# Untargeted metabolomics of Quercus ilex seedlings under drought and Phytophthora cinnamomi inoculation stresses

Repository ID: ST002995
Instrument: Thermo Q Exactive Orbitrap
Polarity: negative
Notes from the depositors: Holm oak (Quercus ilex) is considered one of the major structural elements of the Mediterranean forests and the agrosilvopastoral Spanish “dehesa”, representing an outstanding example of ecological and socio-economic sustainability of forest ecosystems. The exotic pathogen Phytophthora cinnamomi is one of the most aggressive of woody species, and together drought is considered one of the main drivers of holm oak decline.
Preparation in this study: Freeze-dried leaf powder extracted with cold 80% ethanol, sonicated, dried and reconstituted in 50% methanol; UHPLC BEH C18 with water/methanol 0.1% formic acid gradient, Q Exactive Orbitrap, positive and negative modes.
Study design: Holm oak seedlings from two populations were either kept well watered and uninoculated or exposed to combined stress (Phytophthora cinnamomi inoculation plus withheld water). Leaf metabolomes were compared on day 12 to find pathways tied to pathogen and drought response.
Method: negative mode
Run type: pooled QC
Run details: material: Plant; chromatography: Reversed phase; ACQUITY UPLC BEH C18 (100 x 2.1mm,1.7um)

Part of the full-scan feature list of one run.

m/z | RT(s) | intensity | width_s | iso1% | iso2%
443.1919 | 254 | 2.2e7 | 3 | 24 | 4
437.1086 | 256 | 2.9e7 | 3 | 21 | 4
112.9854 | 257 | 2.5e8 | 2 | - | -
112.9854 | 260 | 2.5e8 | 2 | 2 | -
527.0640 | 260 | 1.5e7 | 3 | 56 | -
291.0144 | 261 | 3.2e7 | 5 | 15 | 2
96.9694 | 262 | 2.8e7 | 6 | - | -
577.1350 | 264 | 1.0e8 | 3 | 32 | 7
425.1661 | 264 | 2.7e7 | 2 | 19 | 4
675.1107 | 264 | 9.0e6 | 3 | 32 | 9
346.1137 | 265 | 1.4e7 | 2 | 16 | 2
305.0697 | 266 | 4.1e7 | 3 | 12 | 4
401.0871 | 266 | 1.2e7 | 3 | 24 | 4
161.0816 | 266 | 1.1e7 | 1 | - | -
371.1343 | 267 | 3.8e7 | 2 | 18 | 3
161.0816 | 267 | 3.6e7 | 2 | 8 | 1
293.1240 | 268 | 4.2e7 | 3 | 13 | 2
112.9854 | 270 | 2.8e8 | 4 | 2 | -
385.1135 | 270 | 1.5e7 | 3 | 20 | 3
289.0715 | 270 | 3.3e7 | 3 | 16 | 2
112.9854 | 271 | 2.9e8 | 3 | 2 | -
96.9694 | 271 | 3.1e7 | 7 | - | -
437.1084 | 271 | 1.9e7 | 3 | 21 | 4
469.0042 | 274 | 1.4e7 | 3 | 24 | 5
293.1239 | 274 | 1.8e7 | 3 | 13 | 2
449.1083 | 274 | 1.7e7 | 3 | 22 | 4
501.1820 | 276 | 1.3e7 | 3 | 22 | -
425.1661 | 276 | 2.0e7 | 3 | 19 | 4
451.2182 | 278 | 3.3e7 | 3 | 22 | 4
323.1343 | 278 | 2.4e7 | 3 | 14 | 3
96.9694 | 279 | 2.9e7 | 5 | - | -
179.0711 | 279 | 2.3e7 | 3 | 11 | -
785.0832 | 280 | 1.5e7 | 3 | 73 | -
112.9854 | 280 | 2.7e8 | 2 | 2 | -
112.9854 | 282 | 2.8e8 | 1 | - | -
96.9694 | 283 | 2.9e7 | 3 | - | -
513.1715 | 283 | 8.7e6 | 3 | 24 | 5
112.9854 | 286 | 2.8e8 | 7 | 2 | -
327.1081 | 286 | 4.8e7 | 3 | 16 | 2
937.0943 | 288 | 3.0e7 | 3 | 89 | -
112.9854 | 291 | 2.8e8 | 2 | - | -
131.0711 | 291 | 1.0e8 | 3 | 7 | 1
96.9694 | 291 | 2.8e7 | 4 | - | -
541.1918 | 292 | 8.6e6 | 2 | 26 | 5
96.9694 | 292 | 2.7e7 | 2 | - | -
181.0867 | 294 | 2.1e7 | 3 | 11 | -
463.0514 | 296 | 4.0e7 | 3 | 22 | 5
201.1130 | 296 | 2.0e7 | 3 | 11 | -
631.0930 | 296 | 8.9e6 | 3 | 31 | 10
431.1918 | 297 | 2.1e8 | 4 | 22 | 4
483.1631 | 297 | 1.8e7 | 4 | 21 | 4
421.1629 | 297 | 1.7e7 | 5 | 21 | 30
499.1792 | 297 | 3.0e7 | 5 | 24 | 5
96.9695 | 298 | 2.3e7 | 2 | - | -
163.0398 | 299 | 4.2e7 | 3 | 9 | -
96.9694 | 299 | 2.9e7 | 3 | - | -
112.9854 | 300 | 3.1e8 | 12 | 2 | -
441.0821 | 301 | 1.9e7 | 3 | 24 | 5
515.1971 | 301 | 1.9e7 | 3 | 23 | 5
439.1817 | 302 | 3.3e7 | 3 | 20 | 4
463.0512 | 302 | 9.9e6 | 3 | 22 | 5
371.0979 | 302 | 5.1e7 | 3 | 19 | 3
443.1552 | 303 | 9.7e6 | 3 | 21 | 4
112.9854 | 304 | 3.3e8 | 3 | - | -
431.1920 | 304 | 8.9e7 | 2 | 21 | 2
499.1792 | 304 | 2.0e7 | 2 | 24 | -
225.1129 | 305 | 8.8e6 | 3 | 12 | -
461.1661 | 307 | 2.8e7 | 3 | 23 | 5
96.9695 | 307 | 2.5e7 | 2 | - | -
503.1166 | 307 | 8.5e6 | 3 | 25 | 6
435.1293 | 307 | 3.3e7 | 3 | 22 | 4
385.1135 | 307 | 1.6e7 | 3 | 19 | 3
435.2229 | 309 | 1.1e7 | 3 | 22 | 4
199.0973 | 310 | 1.3e7 | 3 | 11 | -
112.9854 | 310 | 2.9e8 | 3 | - | -
303.0505 | 310 | 9.2e6 | 3 | 17 | 2
165.0554 | 310 | 1.1e7 | 3 | 9 | -
513.1714 | 312 | 1.0e7 | 3 | 26 | 5
163.0398 | 312 | 9.5e6 | 3 | 10 | -
203.1287 | 313 | 1.4e7 | 3 | 11 | -
112.9854 | 315 | 3.2e8 | 3 | - | -
201.1130 | 315 | 9.8e6 | 3 | 10 | -
245.0927 | 316 | 1.2e7 | 3 | 13 | -
479.0825 | 317 | 2.3e7 | 3 | 22 | 5
112.9854 | 317 | 3.5e8 | 2 | 2 | -
537.1969 | 317 | 1.4e7 | 3 | 29 | 6
433.2075 | 317 | 4.1e7 | 3 | 22 | 4
477.1395 | 317 | 1.6e7 | 3 | 26 | 5
501.1948 | 317 | 1.2e7 | 2 | 24 | 5
337.1263 | 319 | 9.7e6 | 3 | 16 | -
269.1392 | 320 | 1.7e8 | 3 | 16 | 1
431.1915 | 320 | 1.7e7 | 3 | 23 | -
485.1871 | 320 | 1.7e7 | 3 | 22 | 5
112.9854 | 320 | 3.6e8 | 3 | 2 | -
167.0347 | 320 | 7.7e7 | 3 | 8 | 1
96.9694 | 320 | 3.1e7 | 6 | - | -
281.0274 | 321 | 1.2e7 | 3 | 10 | -
189.0766 | 322 | 1.8e7 | 3 | 9 | 1
385.1135 | 323 | 2.5e7 | 3 | 18 | 3
375.1654 | 323 | 1.1e7 | 3 | 18 | 3
96.9694 | 323 | 2.9e7 | 4 | - | -
507.1496 | 323 | 1.3e7 | 3 | 27 | 5
597.2182 | 325 | 2.1e7 | 3 | 32 | 7
433.2074 | 326 | 1.6e7 | 3 | 23 | 3
439.1815 | 326 | 9.2e6 | 3 | 20 | 4
615.0991 | 327 | 8.4e7 | 3 | 31 | 8
729.0910 | 327 | 8.6e6 | 3 | 33 | 9
565.2282 | 327 | 3.2e7 | 3 | 32 | 7
611.2336 | 328 | 1.3e7 | 3 | 33 | 7
375.1654 | 328 | 9.5e6 | 3 | 19 | 2
112.9854 | 329 | 3.1e8 | 3 | 2 | -
96.9694 | 329 | 2.6e7 | 3 | - | -
248.9601 | 329 | 1.7e7 | 5 | 4 | 1
112.9854 | 332 | 3.0e8 | 1 | 2 | -
433.0410 | 332 | 9.2e7 | 3 | 21 | 4
867.0888 | 333 | 8.7e6 | 3 | 41 | 13
537.2179 | 333 | 1.0e7 | 3 | 26 | 4
391.1608 | 334 | 6.7e7 | 3 | 19 | 3
459.1480 | 334 | 2.0e7 | 3 | 19 | 3
503.1402 | 334 | 1.2e7 | 3 | 25 | 6
525.2181 | 336 | 2.9e7 | 3 | 24 | 5
377.1812 | 336 | 2.2e7 | 3 | 18 | 3
445.1688 | 336 | 9.3e6 | 3 | 22 | 3
439.1815 | 337 | 1.2e7 | 3 | 19 | -
112.9854 | 338 | 3.4e8 | 8 | 2 | -
269.1393 | 338 | 2.9e7 | 3 | 15 | 1
96.9694 | 338 | 2.7e7 | 4 | - | -
569.1867 | 340 | 8.5e6 | 3 | 29 | 10
447.0566 | 340 | 2.7e7 | 3 | 23 | 5
96.9694 | 341 | 2.6e7 | 9 | - | -
248.9601 | 341 | 2.1e7 | 11 | 5 | -
463.0880 | 342 | 3.1e7 | 3 | 23 | 4
441.1760 | 342 | 9.3e6 | 3 | 25 | 5
551.2127 | 343 | 1.6e7 | 3 | 30 | 8
112.9854 | 344 | 3.1e8 | 3 | 2 | -
447.0566 | 344 | 3.0e7 | 3 | 22 | 4
287.0558 | 345 | 1.4e7 | 3 | 18 | 2
112.9854 | 347 | 3.2e8 | 4 | - | -
463.0882 | 347 | 7.7e7 | 3 | 23 | 4
583.2598 | 347 | 1.4e7 | 3 | 28 | 7
271.1548 | 347 | 1.2e7 | 3 | 15 | -
300.9986 | 348 | 5.7e7 | 3 | 15 | 2
112.9854 | 349 | 3.2e8 | 2 | 2 | -
537.1970 | 349 | 9.2e6 | 4 | 28 | -
435.1078 | 350 | 9.9e6 | 3 | 26 | 5
435.1291 | 350 | 1.8e7 | 3 | 23 | 4
493.0983 | 351 | 8.6e6 | 3 | 25 | 6
112.9854 | 351 | 3.1e8 | 1 | - | -
553.2494 | 351 | 2.0e7 | 3 | 27 | 6
112.9854 | 353 | 3.2e8 | 2 | 2 | -
579.2073 | 353 | 1.5e7 | 3 | 31 | 7
405.1760 | 354 | 9.7e6 | 3 | 20 | 3
345.1550 | 354 | 4.2e7 | 3 | 17 | 3
467.1664 | 354 | 8.6e6 | 3 | 24 | 4
509.2228 | 354 | 2.1e7 | 3 | 27 | 4
137.0241 | 354 | 9.5e6 | 2 | - | -
571.2174 | 355 | 1.1e7 | 4 | 34 | 7
623.1947 | 355 | 1.8e7 | 3 | 28 | 6
137.0241 | 355 | 1.2e7 | 2 | 8 | -
509.2020 | 355 | 5.6e7 | 3 | 28 | 5
393.1760 | 355 | 8.9e6 | 3 | 20 | 3
567.2648 | 356 | 8.7e6 | 4 | 30 | 7
599.1034 | 356 | 3.8e7 | 3 | 32 | 7
433.0769 | 357 | 1.6e7 | 3 | 21 | 4
112.9854 | 357 | 3.1e8 | 2 | 2 | -
449.2026 | 357 | 4.7e7 | 3 | 22 | 4
453.1972 | 359 | 1.4e7 | 3 | 19 | 4
377.1811 | 361 | 1.2e7 | 5 | 19 | 3
405.1760 | 361 | 1.0e7 | 3 | 20 | 3
96.9694 | 361 | 2.5e7 | 8 | - | -
112.9854 | 362 | 3.2e8 | 4 | 2 | -
435.1078 | 362 | 9.3e6 | 3 | 28 | 5
449.2026 | 363 | 4.8e7 | 3 | 22 | 4
433.2074 | 364 | 3.0e7 | 4 | 22 | 3
501.1949 | 364 | 9.4e6 | 3 | 23 | -
629.1139 | 365 | 4.1e7 | 3 | 32 | 9
610.4176 | 365 | 3.6e7 | 3 | 36 | 7
567.2648 | 365 | 2.0e7 | 3 | 27 | 7
743.1065 | 365 | 1.0e7 | 3 | 35 | 10
112.9854 | 367 | 3.3e8 | 4 | 2 | -
549.1215 | 368 | 1.5e7 | 3 | 24 | 5
481.1345 | 368 | 1.1e7 | 3 | 25 | 5
435.1289 | 368 | 1.7e7 | 3 | 24 | 5
377.1811 | 368 | 2.1e7 | 4 | 19 | 3
503.1165 | 368 | 1.7e7 | 3 | 24 | 5
389.1237 | 369 | 3.0e7 | 3 | 20 | 3
571.2172 | 369 | 9.4e6 | 3 | 32 | 7
112.9854 | 370 | 3.4e8 | 2 | 2 | -
419.2280 | 370 | 1.4e7 | 3 | 22 | 5
415.1970 | 371 | 1.9e8 | 3 | 22 | 4
483.1844 | 371 | 6.7e7 | 3 | 22 | 4
405.1673 | 371 | 1.1e7 | 3 | 22 | 31
96.9694 | 371 | 2.2e7 | 3 | - | -
479.2127 | 371 | 1.0e7 | 5 | 21 | 4
551.2127 | 371 | 4.8e7 | 3 | 30 | 6
447.0928 | 372 | 4.3e7 | 3 | 23 | 5
112.9854 | 373 | 3.3e8 | 4 | - | -
539.2125 | 373 | 2.1e7 | 3 | 29 | 6
537.2543 | 375 | 2.1e7 | 3 | 27 | 6
477.1034 | 377 | 4.1e7 | 3 | 23 | 5
